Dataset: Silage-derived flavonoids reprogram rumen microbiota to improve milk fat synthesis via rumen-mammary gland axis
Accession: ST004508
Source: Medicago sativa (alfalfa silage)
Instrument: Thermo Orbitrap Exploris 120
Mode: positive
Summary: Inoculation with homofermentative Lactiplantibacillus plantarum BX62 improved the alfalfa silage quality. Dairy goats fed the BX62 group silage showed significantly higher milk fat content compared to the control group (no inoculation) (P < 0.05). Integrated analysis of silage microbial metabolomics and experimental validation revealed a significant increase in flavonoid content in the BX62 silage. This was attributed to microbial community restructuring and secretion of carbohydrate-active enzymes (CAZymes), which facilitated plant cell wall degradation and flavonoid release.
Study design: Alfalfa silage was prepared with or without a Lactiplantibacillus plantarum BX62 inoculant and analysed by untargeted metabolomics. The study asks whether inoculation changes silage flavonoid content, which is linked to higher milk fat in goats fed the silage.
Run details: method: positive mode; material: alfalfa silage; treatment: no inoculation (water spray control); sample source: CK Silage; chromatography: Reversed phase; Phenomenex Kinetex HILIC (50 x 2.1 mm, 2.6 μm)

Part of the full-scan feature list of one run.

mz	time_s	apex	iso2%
446.3096	224	1.3e6	-
283.1512	224	1.3e6	-
327.0861	224	1.2e6	-
372.2739	225	6.0e6	-
199.1478	225	2.3e6	-
301.1063	225	2.2e6	-
558.4723	225	2.1e6	-
440.3002	225	3.1e6	-
414.2850	225	2.1e6	-
647.3774	225	1.7e6	-
665.3879	225	1.3e6	-
811.4468	225	1.3e6	-
995.4810	225	6.1e6	22
226.1799	225	2.0e6	-
189.1636	225	2.0e6	-
207.1740	225	1.6e6	-
244.1903	225	1.6e6	-
316.2114	225	1.6e6	-
465.1175	226	3.2e6	-
81.0697	226	3.0e6	-
404.2791	226	2.7e6	-
293.1723	226	2.3e6	-
319.1878	226	2.0e6	-
376.2111	226	1.9e6	-
263.1637	226	1.9e6	-
645.3967	226	1.6e6	-
640.4416	226	1.5e6	-
445.2440	226	1.5e6	-
375.1070	226	4.5e6	-
334.2949	226	4.2e6	-
241.1795	226	3.6e6	-
477.2740	226	3.2e6	-
409.2557	226	2.4e6	-
381.2607	227	6.5e6	-
200.2369	227	5.8e6	-
957.5044	227	4.1e6	-
295.1512	227	3.5e6	-
214.2526	227	3.0e6	-
509.1073	227	1.3e6	-
261.2057	227	5.9e6	-
186.2213	227	3.8e6	-
179.1427	227	2.6e6	-
979.4845	227	1.5e6	-
243.1588	227	5.9e6	-
423.2350	227	4.4e6	-
849.4234	227	4.2e6	15
333.2637	227	4.1e6	-
390.2846	227	3.6e6	23
418.2795	227	3.1e6	-
424.3052	227	3.1e6	-
315.2527	227	2.3e6	-
297.2420	227	2.2e6	-
775.3868	227	1.8e6	-
254.2475	227	1.4e6	-
299.1615	227	1.3e6	-
265.1407	228	9.5e6	-
355.2459	228	7.7e6	-
279.2314	228	5.1e6	-
455.3518	228	3.1e6	-
193.1220	228	1.9e6	-
251.1251	228	1.8e6	-
473.3630	228	1.7e6	-
281.1146	228	1.3e6	-
438.2637	228	7.5e6	-
453.3359	228	4.1e6	-
271.0962	228	3.8e6	-
649.3934	228	2.3e6	-
504.3319	228	2.0e6	-
229.1431	228	1.8e6	-
436.2666	228	1.7e6	-
260.1853	228	1.7e6	-
619.4200	228	1.7e6	-
205.1584	228	1.3e6	-
325.2001	228	7.4e6	-
288.2529	228	5.5e6	-
211.0863	228	4.3e6	-
451.2298	228	3.0e6	-
637.4300	228	2.7e6	-
689.3870	228	2.0e6	-
489.3571	228	1.8e6	-
643.3812	228	1.8e6	-
601.0973	228	1.8e6	-
469.3312	228	1.7e6	-
703.3660	228	1.7e6	-
197.1532	228	1.4e6	-
631.3833	228	1.3e6	-
839.4755	228	1.3e6	-
427.3030	228	1.3e6	-
366.2260	228	1.2e6	-
813.4622	229	6.2e6	15
425.2872	229	3.2e6	-
229.1795	229	2.9e6	-
363.1563	229	2.4e6	-
835.4443	229	1.9e6	-
411.2144	229	1.7e6	-
379.2090	229	1.6e6	-
424.2843	229	1.5e6	-
675.4078	229	1.4e6	-
365.1720	229	5.0e6	-
677.4230	229	3.3e6	-
681.3838	229	1.3e6	-
344.2428	230	8.2e6	-
263.2001	230	1.8e6	-
280.1538	230	7.3e6	-
239.1250	230	6.5e6	-
653.4255	230	4.3e6	-
369.3143	230	3.3e6	-
255.1951	230	3.0e6	-
217.1431	230	2.9e6	-
249.1845	230	2.8e6	-
199.1325	230	2.8e6	-
385.2927	230	1.9e6	-
302.1358	230	1.8e6	-
460.2717	230	1.4e6	-
85.0758	230	8.8e6	-
681.4541	230	8.4e6	-
693.4179	230	7.7e6	15
441.3723	230	6.9e6	-
213.1482	230	6.8e6	-
635.4147	230	3.6e6	-
374.2897	230	3.5e6	-
376.2323	230	3.0e6	-
347.1485	230	2.6e6	-
381.1882	230	2.5e6	-
345.2996	230	2.0e6	-
177.1270	230	1.8e6	-
370.2580	230	1.8e6	-
459.3827	230	1.7e6	-
289.1408	230	1.5e6	-
479.0971	230	1.5e6	-
288.2893	230	1.3e6	-
314.2685	231	6.1e6	-
683.4694	231	5.6e6	-
330.2634	231	2.5e6	-
275.1621	231	1.8e6	-
279.2678	231	1.7e6	-
339.2526	231	3.2e6	-
325.1774	231	3.1e6	-
173.1168	231	1.7e6	-
233.1896	231	1.5e6	-
825.4257	231	1.5e6	-
316.2265	231	1.4e6	-
397.2559	231	8.6e6	-
811.4465	231	3.3e6	-
375.2736	231	2.9e6	-
223.1689	231	2.7e6	-
385.2709	231	1.8e6	-
85.1009	231	1.6e6	-
193.1583	231	1.4e6	-
289.2370	232	9.0e6	-
235.2052	232	8.0e6	-
329.2319	232	5.8e6	-
376.2458	232	2.7e6	-
571.0866	232	1.9e6	-
1045.5201	232	1.8e6	-
291.2679	232	9.8e6	-
444.2599	232	9.6e6	-
228.1954	232	7.6e6	-
286.3101	232	7.4e6	-
347.3153	232	4.8e6	-
311.2941	232	4.4e6	-
250.1774	232	3.5e6	-
217.1947	232	3.2e6	-
329.3047	232	2.3e6	-
591.3424	232	1.9e6	-
327.1929	232	1.4e6	-
474.2848	232	1.4e6	-
253.1795	232	9.5e6	-
552.3316	232	6.0e6	-
257.1896	232	5.4e6	-
442.3160	232	3.9e6	-
361.2342	232	3.6e6	-
314.1382	232	3.5e6	-
305.1734	232	2.1e6	-
345.1669	232	1.8e6	-
239.1790	232	1.4e6	-
373.2577	232	1.4e6	-
423.2716	232	1.3e6	-
314.2308	232	1.3e6	-
295.2173	232	1.3e6	-
310.2085	233	6.1e6	-
199.1478	233	4.1e6	-
518.3478	233	3.4e6	-
493.3884	233	1.6e6	-
384.2902	233	1.4e6	-
217.1583	233	8.9e6	-
388.2690	233	3.3e6	-
189.1635	233	3.1e6	-
409.1985	233	1.9e6	-
207.1740	233	1.9e6	-
158.1536	233	1.5e6	-
319.1513	233	1.3e6	-
277.1406	234	5.8e6	-
255.1588	234	3.9e6	-
416.2456	234	2.7e6	-
315.0860	234	1.6e6	-
311.1833	234	1.5e6	-
959.5194	234	5.9e6	19
899.4624	234	3.1e6	-
457.3310	234	2.3e6	-
425.2510	234	2.2e6	-
981.5031	234	2.1e6	-
503.3362	234	2.0e6	-
269.1745	234	1.9e6	-
274.1880	234	1.9e6	-
974.4944	234	1.9e6	-
633.3979	234	1.8e6	-
230.1748	234	1.7e6	-
223.1324	234	1.7e6	-
673.3925	234	1.6e6	-
651.4090	234	1.3e6	-
979.4440	234	1.3e6	-
325.2734	234	3.1e6	-
381.2395	234	1.4e6	-
343.2838	234	1.2e6	-
207.1376	235	5.0e6	-
304.2994	235	2.8e6	-
225.1482	235	2.1e6	-
263.1250	235	2.1e6	-
273.1846	235	9.6e6	-
307.2627	235	8.3e6	-
273.2573	235	5.6e6	-
464.2985	235	5.0e6	-
327.2891	235	3.1e6	-
326.2320	235	2.8e6	-
406.2945	235	1.9e6	-
657.3969	235	1.6e6	-
284.2579	235	1.3e6	-
309.2784	235	8.4e6	-
434.3835	235	5.1e6	-
289.2522	235	4.2e6	-
383.2554	235	2.4e6	-
271.1688	235	2.1e6	-
478.3367	235	1.9e6	-
450.2824	235	1.7e6	-
347.1616	236	5.0e6	-
659.4122	236	4.0e6	-
233.1532	236	2.5e6	-
103.0863	236	2.3e6	-
345.1458	236	2.0e6	-
922.4777	236	1.8e6	-
930.4665	236	1.3e6	-
775.3864	236	1.3e6	-
293.2020	236	1.3e6	-
285.0752	236	3.8e6	-
661.4275	236	2.5e6	-
431.2643	236	1.9e6	-
324.2157	236	1.7e6	-
837.4595	236	1.5e6	-
559.3619	236	1.3e6	-
957.5047	236	3.6e6	-
318.2051	236	2.5e6	-
434.2998	236	1.4e6	-
691.4022	237	1.9e6	-
248.1644	237	1.4e6	-
686.4475	237	1.3e6	-
660.5764	237	7.6e6	-
333.2629	237	6.5e6	-
286.2736	237	4.4e6	-
936.4936	237	3.1e6	23
757.5930	237	2.2e6	-
448.3259	237	1.9e6	-
418.3166	237	1.5e6	-
646.5246	238	9.5e6	-
304.2841	238	8.1e6	-
658.5603	238	3.4e6	-
221.1533	238	2.7e6	-
239.1640	238	2.1e6	-
268.2633	238	1.8e6	-
255.0645	238	1.7e6	-
979.4886	238	1.3e6	-
644.5085	238	4.9e6	-
813.4616	238	4.7e6	15
393.2855	238	3.1e6	-
261.1454	238	2.6e6	-
658.4885	238	2.6e6	-
791.5770	238	2.0e6	-
193.1220	238	1.7e6	-
109.1009	238	1.5e6	-
371.2198	238	1.3e6	-
648.5401	238	9.1e6	10
691.5344	238	4.7e6	-
642.4927	238	4.6e6	-
687.3708	238	3.7e6	-
376.2592	238	3.3e6	-
229.1433	238	2.5e6	-
321.1667	238	2.1e6	-
835.4436	238	2.0e6	-
674.5530	238	1.8e6	-
187.1326	238	1.5e6	-
638.5352	238	1.3e6	-
980.6658	238	1.3e6	-
716.5292	238	1.2e6	-
686.5192	239	1.0e7	-
277.1792	239	9.1e6	-
688.5346	239	6.5e6	27
363.2499	239	6.1e6	-
428.2652	239	5.6e6	-
640.4775	239	4.8e6	-
662.5916	239	4.2e6	-
295.1300	239	3.7e6	-
656.5456	239	3.5e6	-
351.1558	239	2.9e6	-
271.1898	239	2.8e6	-
398.2409	239	2.8e6	-
203.1790	239	2.7e6	-
665.3887	239	2.3e6	-
647.3783	239	2.2e6	-
274.2004	239	2.1e6	-
471.3465	239	2.0e6	-
227.1637	239	1.7e6	-
671.5255	239	1.7e6	-
684.5045	239	1.4e6	-
682.4156	239	1.3e6	-
360.2742	239	8.6e6	-
307.2267	239	7.3e6	-
295.1901	239	6.0e6	-
381.2037	239	3.7e6	-
790.4357	239	2.5e6	-
261.1837	239	1.8e6	-
702.5143	239	1.5e6	-
826.6761	239	1.4e6	-
427.3531	239	1.3e6	-
922.6965	239	1.0e7	20
672.5386	239	8.0e6	-
338.2671	239	3.0e6	-
656.5090	239	1.8e6	-
325.1618	239	1.4e6	-
439.3567	240	9.4e6	-
257.1894	240	8.3e6	-
421.3454	240	2.6e6	-
607.4199	240	2.3e6	-
671.5578	240	2.0e6	-
589.4095	240	1.8e6	-
811.4467	240	3.2e6	-
645.3749	240	2.4e6	-
533.3807	240	1.6e6	-
868.5405	240	1.4e6	-
378.2611	240	2.1e6	-
570.2898	240	1.9e6	-
804.4525	240	1.9e6	-
231.1588	240	1.8e6	-
575.2461	240	1.7e6	-
657.5078	240	1.7e6	-
328.2474	241	1.0e7	-
347.1615	241	4.9e6	-
253.1409	241	3.6e6	-
630.5281	241	3.5e6	-
639.3864	241	2.9e6	-
475.3772	241	1.4e6	-
307.1510	241	1.4e6	-
380.2769	241	3.8e6	-
351.1936	241	3.5e6	-
342.2271	241	3.0e6	-
284.2947	241	1.5e6	-
661.5429	241	1.3e6	-
424.3052	242	2.9e6	-
615.3870	242	1.5e6	-
350.2308	242	1.3e6	-
83.0853	242	4.2e6	-
183.1376	242	2.3e6	-
299.1633	242	1.4e6	-
673.3913	242	2.5e6	-
448.2909	242	2.3e6	-
490.3316	243	3.8e6	-
670.5238	243	3.1e6	-
323.1839	243	2.7e6	-
633.3981	243	2.1e6	-
651.4091	243	1.8e6	-
345.2628	243	3.1e6	-
993.4650	243	2.4e6	21
366.2627	243	1.7e6	-
1045.5206	243	1.4e6	-
971.4832	244	5.4e6	19
283.0596	244	4.8e6	-
464.2978	244	4.7e6	-
321.2036	244	3.2e6	-
327.2527	244	2.6e6	-
361.1982	244	2.5e6	-
362.2313	244	2.3e6	-
583.2546	244	2.1e6	-
265.1405	244	1.9e6	-
645.3628	244	1.7e6	-
663.3732	244	1.6e6	-
376.2110	244	1.4e6	-
285.2059	244	1.3e6	-
469.3310	244	2.5e6	-
287.2361	244	1.8e6	-
339.2161	244	1.7e6	-
817.3966	244	1.4e6	-
363.2141	244	3.9e6	-
364.2253	245	3.3e6	-
409.2924	245	1.8e6	-
603.4250	245	5.6e6	-
369.1798	245	2.7e6	31
458.3699	245	2.2e6	-
470.3398	245	2.0e6	-
309.2420	245	4.2e6	-
400.3417	245	2.5e6	-
362.3048	245	2.2e6	-
